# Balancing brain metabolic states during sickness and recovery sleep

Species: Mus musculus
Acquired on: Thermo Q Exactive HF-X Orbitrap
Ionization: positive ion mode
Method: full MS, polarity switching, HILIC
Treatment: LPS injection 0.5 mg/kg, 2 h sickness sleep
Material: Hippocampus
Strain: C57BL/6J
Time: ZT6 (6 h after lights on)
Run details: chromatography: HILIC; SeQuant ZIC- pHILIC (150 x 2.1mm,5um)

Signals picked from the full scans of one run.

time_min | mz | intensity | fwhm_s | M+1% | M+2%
1.05 | 85.0760 | 7.3e5 | 5 | - | -
1.05 | 110.0712 | 6.5e5 | 5 | - | -
1.05 | 122.0712 | 5.5e5 | 5 | - | -
1.05 | 97.0760 | 4.8e5 | 5 | - | -
1.05 | 140.0818 | 4.0e5 | 5 | - | -
1.05 | 103.0865 | 2.8e5 | 8 | - | -
1.05 | 137.0822 | 2.5e5 | 8 | - | -
1.07 | 212.0893 | 3.1e5 | 41 | - | -
1.16 | 124.0969 | 1.5e6 | 9 | - | -
1.16 | 212.0900 | 3.1e5 | 17 | - | -
1.18 | 212.1194 | 2.7e5 | 11 | - | -
1.18 | 137.0822 | 2.7e5 | 5 | - | -
1.22 | 194.0845 | 5.1e6 | 24 | - | -
1.22 | 239.1388 | 5.0e6 | 25 | - | -
1.24 | 884.5426 | 3.0e6 | 8 | 58 | 20
1.24 | 577.5185 | 2.8e6 | 8 | 39 | 9
1.24 | 475.2966 | 2.2e6 | 8 | 28 | -
1.24 | 361.2732 | 1.4e6 | 9 | 23 | -
1.24 | 492.3231 | 1.0e6 | 8 | 31 | -
1.24 | 766.5583 | 6.7e5 | 7 | 48 | -
1.24 | 860.5428 | 4.4e5 | 7 | 54 | -
1.24 | 290.1888 | 3.9e5 | 9 | 37 | -
1.24 | 867.5158 | 3.6e5 | 9 | 74 | -
1.24 | 419.2339 | 3.6e5 | 8 | - | -
1.24 | 440.2670 | 3.5e5 | 8 | - | -
1.24 | 692.5215 | 3.2e5 | 10 | 34 | -
1.24 | 710.3187 | 3.1e5 | 8 | - | -
1.24 | 816.5749 | 2.9e5 | 8 | 69 | -
1.24 | 688.4983 | 2.4e5 | 6 | - | -
1.26 | 599.5028 | 2.6e6 | 8 | 43 | 8
1.26 | 515.2892 | 2.4e6 | 8 | 24 | -
1.26 | 788.5426 | 2.3e6 | 8 | 44 | -
1.26 | 790.5585 | 2.1e6 | 7 | 52 | 10
1.26 | 551.3337 | 1.7e6 | 9 | 32 | -
1.26 | 812.5427 | 1.7e6 | 7 | 49 | 22
1.26 | 651.5339 | 1.4e6 | 9 | 55 | 11
1.26 | 880.5114 | 1.3e6 | 8 | 55 | 17
1.26 | 834.5270 | 1.1e6 | 7 | 57 | -
1.26 | 352.2971 | 8.3e5 | 9 | - | -
1.26 | 887.5642 | 7.6e5 | 7 | 64 | -
1.26 | 902.5744 | 7.1e5 | 7 | 55 | -
1.26 | 840.5738 | 7.0e5 | 7 | 51 | -
1.26 | 92.9476 | 6.4e5 | 6 | - | -
1.26 | 603.5341 | 5.4e5 | 9 | 46 | -
1.26 | 605.5499 | 4.6e5 | 9 | 46 | -
1.26 | 810.5268 | 4.4e5 | 7 | 36 | -
1.26 | 82.9892 | 4.1e5 | 9 | - | -
1.26 | 808.5113 | 4.1e5 | 8 | 56 | -
1.26 | 92.9485 | 3.6e5 | 6 | - | -
1.26 | 856.5110 | 3.5e5 | 6 | - | -
1.26 | 859.5320 | 3.3e5 | 6 | - | -
1.26 | 532.3159 | 3.3e5 | 8 | - | -
1.26 | 435.2813 | 3.2e5 | 7 | - | -
1.26 | 384.5815 | 3.1e5 | 7 | 73 | -
1.26 | 93.0591 | 2.8e5 | 4 | - | -
1.28 | 339.2889 | 2.2e6 | 11 | 22 | -
1.28 | 625.5185 | 2.1e6 | 8 | 51 | -
1.28 | 904.5898 | 1.7e6 | 7 | 53 | 17
1.28 | 762.5267 | 9.4e5 | 7 | 40 | -
1.28 | 469.3284 | 7.2e5 | 8 | 24 | -
1.28 | 876.5584 | 5.5e5 | 7 | 52 | -
1.28 | 511.3028 | 3.3e5 | 6 | - | -
1.28 | 337.2732 | 3.1e5 | 10 | - | -
1.28 | 263.0076 | 2.9e5 | 7 | - | -
1.28 | 588.3646 | 2.6e5 | 7 | - | -
1.28 | 600.3655 | 2.6e5 | 7 | - | -
1.28 | 360.2562 | 2.4e5 | 4 | - | -
1.30 | 548.3340 | 1.5e6 | 9 | 31 | -
1.30 | 532.3393 | 6.5e5 | 9 | - | -
1.30 | 504.3080 | 6.3e5 | 8 | 31 | -
1.30 | 554.3066 | 5.8e5 | 8 | 31 | -
1.30 | 322.2737 | 4.5e5 | 7 | - | -
1.30 | 546.3185 | 4.4e5 | 7 | - | -
1.30 | 449.1486 | 3.8e5 | 6 | - | -
1.30 | 557.2867 | 3.4e5 | 7 | - | -
1.30 | 346.2735 | 2.8e5 | 6 | - | -
1.30 | 649.3469 | 2.5e5 | 6 | - | -
1.30 | 227.1276 | 2.5e5 | 10 | - | -
1.31 | 293.1906 | 9.8e5 | 10 | 32 | -
1.31 | 562.3497 | 8.4e5 | 8 | - | -
1.31 | 297.2421 | 6.4e5 | 11 | - | -
1.31 | 140.0818 | 6.3e5 | 8 | - | -
1.31 | 530.3235 | 5.0e5 | 8 | - | -
1.31 | 271.2263 | 4.9e5 | 9 | - | -
1.31 | 560.3341 | 3.7e5 | 7 | - | -
1.31 | 269.2108 | 2.9e5 | 4 | - | -
1.31 | 546.3546 | 2.6e5 | 7 | - | -
1.31 | 604.3590 | 2.5e5 | 6 | - | -
1.33 | 295.1901 | 9.1e5 | 8 | - | -
1.33 | 780.5901 | 8.6e5 | 6 | - | -
1.33 | 520.3028 | 6.8e5 | 8 | - | -
1.33 | 303.2313 | 4.4e5 | 8 | - | -
1.33 | 295.2264 | 4.0e5 | 10 | - | -
1.33 | 319.2263 | 3.6e5 | 6 | - | -
1.33 | 299.1613 | 3.6e5 | 7 | - | -
1.33 | 296.2217 | 2.6e5 | 6 | - | -
1.35 | 774.5421 | 5.0e6 | 7 | 50 | -
1.35 | 750.5435 | 4.2e6 | 8 | 52 | -
1.35 | 766.5385 | 3.4e6 | 8 | 46 | -
1.35 | 752.5586 | 3.3e6 | 8 | 58 | -
1.35 | 790.5370 | 3.0e6 | 7 | 54 | -
1.35 | 740.5216 | 3.0e6 | 6 | 35 | -
1.35 | 728.5578 | 2.5e6 | 7 | 48 | -
1.35 | 724.5265 | 1.9e6 | 7 | 40 | -
1.35 | 702.5421 | 1.5e6 | 8 | 36 | -
1.35 | 718.5366 | 1.2e6 | 7 | 33 | -
1.35 | 840.5533 | 5.4e5 | 6 | - | -
1.35 | 623.5026 | 5.2e5 | 10 | 43 | -
1.35 | 84.0556 | 3.4e5 | 7 | - | -
1.37 | 663.4526 | 3.2e6 | 7 | 55 | 14
1.37 | 744.5532 | 1.7e6 | 7 | 47 | -
1.37 | 455.1806 | 1.6e6 | 8 | 36 | -
1.37 | 417.1582 | 7.7e5 | 8 | - | -
1.37 | 147.0804 | 4.9e5 | 7 | - | -
1.39 | 363.1908 | 4.9e6 | 7 | 22 | -
1.39 | 637.3046 | 4.4e6 | 7 | 38 | -
1.39 | 178.6148 | 4.4e6 | 8 | - | -
1.39 | 654.3310 | 4.2e6 | 7 | 38 | -
1.39 | 259.1688 | 4.0e6 | 9 | 19 | -
1.39 | 79.4959 | 3.9e6 | 7 | - | -
1.39 | 178.6173 | 3.6e6 | 7 | - | -
1.39 | 712.4521 | 2.8e6 | 7 | 41 | -
1.39 | 536.1647 | 2.7e6 | 9 | 45 | -
1.39 | 141.0657 | 2.6e6 | 6 | - | -
1.39 | 657.3743 | 2.3e6 | 9 | 38 | -
1.39 | 178.8655 | 1.9e6 | 7 | - | -
1.39 | 621.3096 | 1.8e6 | 6 | 35 | -
1.39 | 746.4572 | 1.6e6 | 10 | 54 | -
1.39 | 178.8681 | 1.6e6 | 7 | - | -
1.39 | 445.1195 | 1.5e6 | 11 | - | -
1.39 | 601.3113 | 1.3e6 | 8 | - | -
1.39 | 79.6066 | 1.3e6 | 6 | - | -
1.39 | 641.3778 | 1.1e6 | 4 | - | -
1.39 | 219.1738 | 1.0e6 | 12 | - | -
1.39 | 205.1221 | 9.5e5 | 7 | - | -
1.39 | 680.4797 | 9.1e5 | 7 | - | -
1.39 | 219.1699 | 8.9e5 | 6 | - | -
1.39 | 800.5041 | 8.3e5 | 4 | - | -
1.39 | 728.4470 | 7.8e5 | 7 | - | -
1.39 | 713.4367 | 7.3e5 | 6 | - | -
1.39 | 118.2961 | 7.2e5 | 7 | - | -
1.39 | 597.5558 | 7.0e5 | 10 | - | -
1.39 | 419.3151 | 6.7e5 | 9 | - | -
1.39 | 463.1459 | 6.7e5 | 3 | - | -
1.39 | 118.2974 | 6.0e5 | 6 | - | -
1.39 | 702.2124 | 5.2e5 | 6 | - | -
1.39 | 255.1587 | 5.0e5 | 4 | - | -
1.39 | 674.4014 | 3.8e5 | 4 | - | -
1.39 | 179.1167 | 3.7e5 | 4 | - | -
1.39 | 797.5874 | 3.5e5 | 7 | - | -
1.41 | 490.4013 | 3.4e6 | 11 | - | -
1.41 | 391.2837 | 2.6e6 | 10 | - | -
1.41 | 531.2735 | 2.4e6 | 7 | 35 | -
1.41 | 284.3305 | 2.3e6 | 8 | - | -
1.41 | 548.3000 | 1.4e6 | 6 | - | -
1.41 | 593.4417 | 1.0e6 | 9 | - | -
1.41 | 163.1115 | 9.5e5 | 9 | - | -
1.41 | 638.3358 | 9.1e5 | 7 | - | -
1.41 | 177.0868 | 8.0e5 | 8 | - | -
1.41 | 571.4282 | 7.9e5 | 6 | - | -
1.41 | 297.0818 | 7.4e5 | 8 | - | -
1.41 | 762.4526 | 5.6e5 | 4 | - | -
1.41 | 429.0879 | 5.1e5 | 7 | - | -
1.41 | 506.3956 | 4.4e5 | 7 | - | -
1.43 | 267.2678 | 4.1e6 | 20 | - | -
1.43 | 98.9841 | 3.1e6 | 19 | - | -
1.43 | 742.6353 | 2.6e6 | 13 | 43 | -
1.43 | 223.0634 | 1.5e6 | 14 | - | -
1.43 | 420.2527 | 1.5e6 | 11 | - | -
1.43 | 371.1007 | 1.5e6 | 10 | - | -
1.43 | 396.3103 | 1.0e6 | 18 | - | -
1.43 | 444.4406 | 9.9e5 | 17 | - | -
1.43 | 878.5678 | 8.3e5 | 11 | - | -
1.43 | 140.0106 | 7.1e5 | 9 | - | -
1.43 | 112.8278 | 4.9e5 | 4 | - | -
1.44 | 399.2500 | 3.6e6 | 12 | 18 | -
1.44 | 379.2838 | 2.5e6 | 11 | - | -
1.44 | 854.5681 | 1.4e6 | 18 | 73 | -
1.44 | 570.2821 | 1.1e6 | 13 | - | -
1.44 | 512.4151 | 1.0e6 | 9 | - | -
1.44 | 227.2004 | 9.1e5 | 14 | - | -
1.44 | 149.0596 | 8.2e5 | 18 | - | -
1.44 | 659.4803 | 8.1e5 | 7 | - | -
1.44 | 615.4541 | 8.0e5 | 8 | - | -
1.44 | 540.4466 | 7.9e5 | 8 | - | -
1.44 | 527.4021 | 7.7e5 | 6 | - | -
1.44 | 452.3938 | 7.6e5 | 6 | - | -
1.44 | 496.4201 | 7.6e5 | 4 | - | -
1.44 | 600.4676 | 6.1e5 | 9 | - | -
1.44 | 90.0651 | 5.9e5 | 9 | - | -
1.44 | 447.1175 | 5.1e5 | 8 | - | -
1.46 | 84.5078 | 3.8e6 | 17 | - | -
1.46 | 763.5931 | 3.6e6 | 13 | - | -
1.46 | 390.3209 | 2.5e6 | 12 | - | -
1.46 | 84.5086 | 2.5e6 | 17 | - | -
1.46 | 133.0644 | 2.2e6 | 6 | - | -
1.46 | 373.2945 | 2.0e6 | 8 | - | -
1.46 | 468.3443 | 1.6e6 | 13 | - | -
1.46 | 746.5681 | 1.4e6 | 12 | - | -
1.46 | 84.6192 | 1.4e6 | 18 | - | -
1.46 | 190.1438 | 1.3e6 | 17 | - | -
1.46 | 86.9505 | 1.2e6 | 11 | - | -
1.46 | 491.4046 | 1.2e6 | 11 | - | -
1.46 | 440.4092 | 9.9e5 | 13 | - | -
1.46 | 190.1464 | 9.1e5 | 20 | - | -
1.46 | 634.4516 | 8.5e5 | 9 | - | -
1.46 | 163.0752 | 8.5e5 | 26 | - | -
1.46 | 502.3732 | 8.2e5 | 13 | - | -
1.46 | 546.3992 | 8.2e5 | 10 | - | -
1.46 | 84.6201 | 7.3e5 | 17 | - | -
1.46 | 830.5685 | 7.1e5 | 19 | - | -
1.46 | 556.4412 | 6.7e5 | 7 | - | -
1.46 | 195.6401 | 6.3e5 | 14 | - | -
1.46 | 576.4095 | 6.3e5 | 9 | - | -
1.46 | 408.3679 | 6.2e5 | 8 | - | -
1.46 | 340.3568 | 6.2e5 | 7 | - | -
1.46 | 89.6179 | 6.0e5 | 8 | - | -
1.48 | 284.2814 | 4.7e6 | 8 | - | -
1.48 | 312.3257 | 3.5e6 | 23 | 23 | -
1.48 | 381.2016 | 3.4e6 | 14 | 21 | -
1.48 | 381.2971 | 2.7e6 | 20 | 23 | -
1.48 | 118.0650 | 2.6e6 | 18 | - | -
1.48 | 281.2473 | 2.5e6 | 12 | - | -
1.48 | 780.5524 | 1.8e6 | 11 | 44 | -
1.48 | 468.3889 | 1.3e6 | 14 | - | -
1.48 | 284.2732 | 1.3e6 | 21 | - | -
1.48 | 714.6052 | 1.2e6 | 21 | - | -
1.48 | 285.6935 | 1.1e6 | 19 | - | -
1.48 | 344.2216 | 1.0e6 | 13 | - | -
1.48 | 424.3627 | 1.0e6 | 10 | - | -
1.48 | 327.3276 | 9.8e5 | 22 | - | -
1.48 | 279.2315 | 9.8e5 | 23 | - | -
1.48 | 282.9050 | 9.6e5 | 9 | - | -
1.48 | 268.2714 | 9.3e5 | 8 | - | -
1.48 | 209.1535 | 7.2e5 | 25 | - | -
1.48 | 87.0620 | 6.9e5 | 12 | - | -
1.48 | 271.2820 | 6.4e5 | 19 | - | -
1.48 | 814.6309 | 5.9e5 | 10 | - | -
1.50 | 415.1945 | 3.1e6 | 16 | - | -
1.50 | 109.1011 | 3.0e6 | 23 | - | -
1.50 | 313.2734 | 2.2e6 | 25 | - | -
1.50 | 345.2743 | 2.0e6 | 11 | - | -
1.50 | 299.2577 | 2.0e6 | 10 | - | -
1.50 | 153.0909 | 1.5e6 | 19 | - | -
1.50 | 326.1423 | 1.4e6 | 12 | - | -
1.50 | 285.2581 | 1.4e6 | 21 | - | -
1.50 | 298.3102 | 1.4e6 | 20 | - | -
1.50 | 698.4981 | 1.4e6 | 11 | - | -
1.50 | 104.0620 | 1.4e6 | 16 | - | -
1.50 | 142.1226 | 1.2e6 | 18 | - | -
1.50 | 115.0542 | 9.7e5 | 9 | - | -
1.50 | 155.1065 | 9.6e5 | 17 | - | -
1.50 | 83.0491 | 8.4e5 | 20 | - | -
1.50 | 221.1171 | 7.7e5 | 20 | - | -
1.50 | 415.3413 | 7.2e5 | 13 | - | -
1.50 | 89.6172 | 7.0e5 | 13 | - | -
1.50 | 85.0283 | 6.9e5 | 18 | - | -
1.50 | 86.9513 | 6.6e5 | 20 | - | -
1.50 | 402.3379 | 5.5e5 | 9 | - | -
1.50 | 85.1262 | 5.1e5 | 16 | - | -
1.52 | 284.2535 | 4.0e6 | 13 | - | -
1.52 | 397.2004 | 3.1e6 | 18 | 32 | -
1.52 | 441.2075 | 3.1e6 | 14 | 40 | -
1.52 | 746.6048 | 2.7e6 | 9 | 36 | -
1.52 | 108.0577 | 2.5e6 | 17 | - | -
1.52 | 270.2427 | 2.4e6 | 14 | - | -
1.52 | 108.0589 | 2.2e6 | 16 | - | -
1.52 | 785.5882 | 2.2e6 | 10 | - | -
1.52 | 404.2064 | 1.7e6 | 9 | - | -
1.52 | 284.2654 | 1.6e6 | 16 | - | -
1.52 | 263.2367 | 1.6e6 | 16 | - | -
1.52 | 284.3182 | 1.6e6 | 17 | - | -
1.52 | 511.5194 | 1.5e6 | 12 | 40 | -
1.52 | 836.6092 | 1.5e6 | 10 | - | -
1.52 | 735.6080 | 1.4e6 | 11 | - | -
1.52 | 387.1798 | 1.3e6 | 13 | - | -
1.52 | 147.0651 | 1.3e6 | 9 | - | -
1.52 | 170.1174 | 1.3e6 | 16 | - | -
1.52 | 253.2524 | 1.2e6 | 11 | - | -
1.52 | 387.1925 | 1.2e6 | 11 | - | -
1.52 | 453.2592 | 1.0e6 | 11 | - | -
1.52 | 125.0960 | 9.9e5 | 13 | - | -
1.52 | 590.4253 | 9.3e5 | 10 | - | -
1.52 | 798.5321 | 8.4e5 | 18 | - | -
1.52 | 111.0804 | 7.8e5 | 17 | - | -
1.52 | 108.3096 | 7.8e5 | 16 | - | -
1.52 | 310.2369 | 7.2e5 | 19 | - | -
1.52 | 347.2898 | 6.0e5 | 8 | - | -
1.52 | 257.2608 | 5.2e5 | 14 | - | -
1.52 | 130.1590 | 4.8e5 | 9 | - | -
1.54 | 103.8022 | 4.4e6 | 17 | - | -
1.54 | 270.2788 | 4.2e6 | 19 | - | -
1.54 | 159.0651 | 4.0e6 | 10 | - | -
1.54 | 105.0698 | 3.7e6 | 17 | - | -
1.54 | 295.1172 | 3.6e6 | 13 | - | -
1.54 | 250.1800 | 3.2e6 | 16 | - | -
1.54 | 300.2896 | 2.8e6 | 14 | 25 | -
1.54 | 296.2581 | 2.8e6 | 20 | - | -
1.54 | 133.0647 | 2.7e6 | 9 | - | -
1.54 | 846.4418 | 2.3e6 | 8 | 44 | -
1.54 | 706.5373 | 2.0e6 | 18 | 54 | -
1.54 | 226.1800 | 2.0e6 | 18 | - | -
1.54 | 117.0698 | 1.7e6 | 19 | - | -
1.54 | 254.2476 | 1.6e6 | 11 | - | -
1.54 | 104.0520 | 1.5e6 | 13 | - | -
1.54 | 357.2993 | 1.5e6 | 13 | - | -
1.54 | 103.0542 | 1.4e6 | 12 | - | -
1.54 | 473.2641 | 1.2e6 | 7 | - | -
1.54 | 141.8936 | 1.2e6 | 17 | - | -
1.54 | 132.0807 | 1.1e6 | 9 | - | -
1.54 | 104.0531 | 1.1e6 | 16 | - | -
1.54 | 440.2109 | 1.1e6 | 17 | - | -
1.54 | 72.0431 | 1.1e6 | 20 | - | -
1.54 | 240.2320 | 1.0e6 | 14 | - | -
1.54 | 282.9059 | 9.9e5 | 8 | - | -
1.54 | 774.5997 | 9.9e5 | 16 | - | -
1.54 | 226.2164 | 9.9e5 | 18 | - | -
1.54 | 141.8953 | 9.2e5 | 17 | - | -
1.54 | 133.1011 | 8.2e5 | 17 | - | -
1.54 | 184.1695 | 7.6e5 | 16 | - | -
1.54 | 190.3949 | 7.1e5 | 17 | - | -
1.54 | 161.0960 | 7.1e5 | 23 | - | -
1.54 | 108.3087 | 6.9e5 | 16 | - | -
1.54 | 437.2642 | 5.9e5 | 10 | - | -
1.54 | 142.1447 | 4.8e5 | 6 | - | -
1.56 | 297.2898 | 3.4e6 | 21 | 26 | -
1.56 | 642.6023 | 3.3e6 | 12 | 39 | -
1.56 | 71.3231 | 2.6e6 | 20 | - | -
1.56 | 95.0854 | 2.5e6 | 19 | - | -
1.56 | 243.1827 | 2.2e6 | 18 | - | -
1.56 | 71.3237 | 2.2e6 | 20 | - | -
1.56 | 565.5661 | 2.1e6 | 19 | 51 | -
1.56 | 348.3103 | 1.8e6 | 13 | - | -
1.56 | 242.2112 | 1.5e6 | 11 | - | -
1.56 | 432.2217 | 1.5e6 | 18 | - | -
1.56 | 276.2320 | 1.3e6 | 16 | - | -
1.56 | 518.2742 | 1.3e6 | 16 | - | -
1.56 | 81.0698 | 1.2e6 | 17 | - | -
1.56 | 553.5662 | 9.2e5 | 12 | - | -
1.56 | 375.3099 | 8.9e5 | 16 | - | -
1.56 | 188.1280 | 8.6e5 | 13 | - | -
1.56 | 344.3268 | 8.2e5 | 21 | - | -
1.56 | 343.3111 | 7.2e5 | 14 | - | -
1.56 | 279.1227 | 6.7e5 | 6 | - | -
1.56 | 170.1539 | 6.2e5 | 16 | - | -
1.56 | 432.1683 | 5.5e5 | 12 | - | -
1.56 | 190.3970 | 4.9e5 | 18 | - | -
1.56 | 142.1460 | 4.2e5 | 4 | - | -
1.57 | 301.3210 | 5.1e6 | 20 | 22 | -
1.57 | 360.3184 | 3.6e6 | 16 | 15 | -
1.57 | 377.3449 | 3.5e6 | 16 | - | -
1.57 | 331.2839 | 2.6e6 | 14 | - | -
1.57 | 244.1906 | 1.7e6 | 17 | - | -
1.57 | 285.3359 | 1.5e6 | 19 | - | -
1.57 | 415.2755 | 1.2e6 | 17 | - | -
1.57 | 263.1275 | 1.2e6 | 18 | - | -
1.57 | 95.0491 | 9.6e5 | 17 | - | -
1.57 | 111.0440 | 9.4e5 | 25 | - | -
1.57 | 249.2574 | 8.8e5 | 20 | - | -
1.57 | 314.2683 | 8.3e5 | 17 | - | -
1.57 | 595.6129 | 8.1e5 | 12 | - | -
1.57 | 145.1012 | 7.1e5 | 10 | - | -
1.57 | 813.6099 | 6.8e5 | 14 | - | -
1.57 | 139.1117 | 6.1e5 | 7 | - | -
1.57 | 536.2109 | 5.9e5 | 15 | - | -
1.57 | 326.3047 | 5.7e5 | 17 | - | -
1.57 | 93.0698 | 5.3e5 | 17 | - | -
1.57 | 81.3290 | 4.6e5 | 14 | - | -
1.59 | 284.3224 | 1.9e6 | 16 | - | -
1.59 | 265.2523 | 1.7e6 | 14 | - | -
1.59 | 260.1855 | 1.6e6 | 16 | - | -
1.59 | 287.3042 | 1.3e6 | 23 | - | -
1.59 | 212.2006 | 1.3e6 | 17 | - | -
1.59 | 415.1466 | 1.2e6 | 12 | - | -
1.59 | 703.5738 | 1.2e6 | 12 | - | -
1.59 | 198.1851 | 1.2e6 | 19 | - | -
1.59 | 280.2635 | 1.2e6 | 17 | - | -
1.59 | 129.0545 | 8.5e5 | 10 | - | -
1.59 | 417.3358 | 6.5e5 | 15 | - | -
1.59 | 415.2604 | 6.2e5 | 11 | - | -
1.59 | 115.0946 | 6.2e5 | 13 | - | -
1.59 | 323.3055 | 5.8e5 | 9 | - | -
1.59 | 441.3376 | 5.4e5 | 13 | - | -
1.61 | 200.2008 | 3.0e6 | 10 | - | -
1.61 | 228.2321 | 2.9e6 | 16 | - | -
1.61 | 316.2843 | 1.7e6 | 14 | - | -
1.61 | 312.2529 | 1.7e6 | 14 | - | -
1.61 | 284.2694 | 1.4e6 | 12 | - | -
1.61 | 299.1484 | 9.9e5 | 14 | - | -
1.61 | 594.3761 | 7.4e5 | 12 | - | -
1.61 | 306.2063 | 6.0e5 | 11 | - | -
1.61 | 286.3092 | 5.3e5 | 10 | - | -
1.63 | 228.1957 | 4.8e6 | 13 | 19 | -
1.63 | 464.3132 | 2.4e6 | 11 | - | -
1.63 | 316.2116 | 1.1e6 | 16 | - | -
1.63 | 123.1167 | 9.3e5 | 28 | - | -
1.63 | 242.2477 | 9.3e5 | 16 | - | -
1.63 | 285.3384 | 9.0e5 | 14 | - | -
1.63 | 752.5587 | 6.2e5 | 8 | - | -
1.63 | 172.1695 | 4.7e5 | 4 | - | -
